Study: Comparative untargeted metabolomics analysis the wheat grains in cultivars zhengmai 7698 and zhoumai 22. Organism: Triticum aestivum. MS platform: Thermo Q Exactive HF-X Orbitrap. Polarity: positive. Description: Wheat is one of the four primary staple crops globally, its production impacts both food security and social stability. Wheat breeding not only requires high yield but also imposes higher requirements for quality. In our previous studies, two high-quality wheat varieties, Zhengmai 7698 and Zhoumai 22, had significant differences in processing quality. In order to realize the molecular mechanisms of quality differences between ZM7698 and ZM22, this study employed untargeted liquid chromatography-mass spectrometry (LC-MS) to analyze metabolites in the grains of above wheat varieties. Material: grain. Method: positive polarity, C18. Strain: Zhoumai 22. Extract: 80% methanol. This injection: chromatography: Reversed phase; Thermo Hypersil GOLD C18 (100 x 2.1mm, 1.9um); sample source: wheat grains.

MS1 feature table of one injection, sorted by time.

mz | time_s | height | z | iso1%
623.2081 | 314 | 1.9e7 | 1 | 37
381.1156 | 314 | 1.7e7 | 1 | 18
1163.0347 | 314 | 9.5e6 | - | -
628.1867 | 314 | 8.0e6 | - | -
519.1973 | 314 | 7.5e6 | 1 | 36
309.1422 | 314 | 6.9e6 | - | -
289.0496 | 314 | 6.7e6 | - | -
221.5211 | 314 | 6.6e6 | - | -
563.2713 | 314 | 6.1e6 | - | -
467.1891 | 314 | 5.8e6 | - | -
471.1109 | 314 | 5.4e6 | - | -
158.0602 | 314 | 4.9e6 | - | -
203.0818 | 314 | 4.9e6 | - | -
395.1316 | 314 | 3.9e6 | - | -
305.0219 | 314 | 3.8e6 | - | -
117.0701 | 315 | 1.6e7 | 1 | 15
221.1286 | 315 | 1.1e7 | 1 | 16
157.0763 | 315 | 7.9e6 | - | -
249.0613 | 315 | 6.6e6 | - | -
221.0926 | 315 | 6.2e6 | - | -
447.1335 | 315 | 6.2e6 | - | -
709.8112 | 315 | 5.8e6 | - | -
1394.8400 | 315 | 5.2e6 | 1 | 43
740.2507 | 315 | 5.0e6 | - | -
141.0572 | 315 | 4.9e6 | - | -
116.0623 | 315 | 4.6e6 | - | -
589.1894 | 315 | 4.5e6 | - | -
411.1261 | 315 | 1.4e7 | - | -
235.1081 | 315 | 8.4e6 | - | -
218.0812 | 315 | 6.1e6 | - | -
653.2189 | 315 | 6.1e6 | - | -
561.1940 | 315 | 5.9e6 | - | -
116.0497 | 315 | 5.5e6 | - | -
131.0730 | 315 | 4.8e6 | - | -
256.1909 | 315 | 4.0e6 | - | -
945.7444 | 315 | 3.8e6 | 3 | 134
996.6006 | 315 | 3.8e6 | - | -
581.1501 | 316 | 2.8e7 | 1 | 30
351.2026 | 316 | 2.2e7 | 1 | 20
425.1784 | 316 | 1.2e7 | 1 | 20
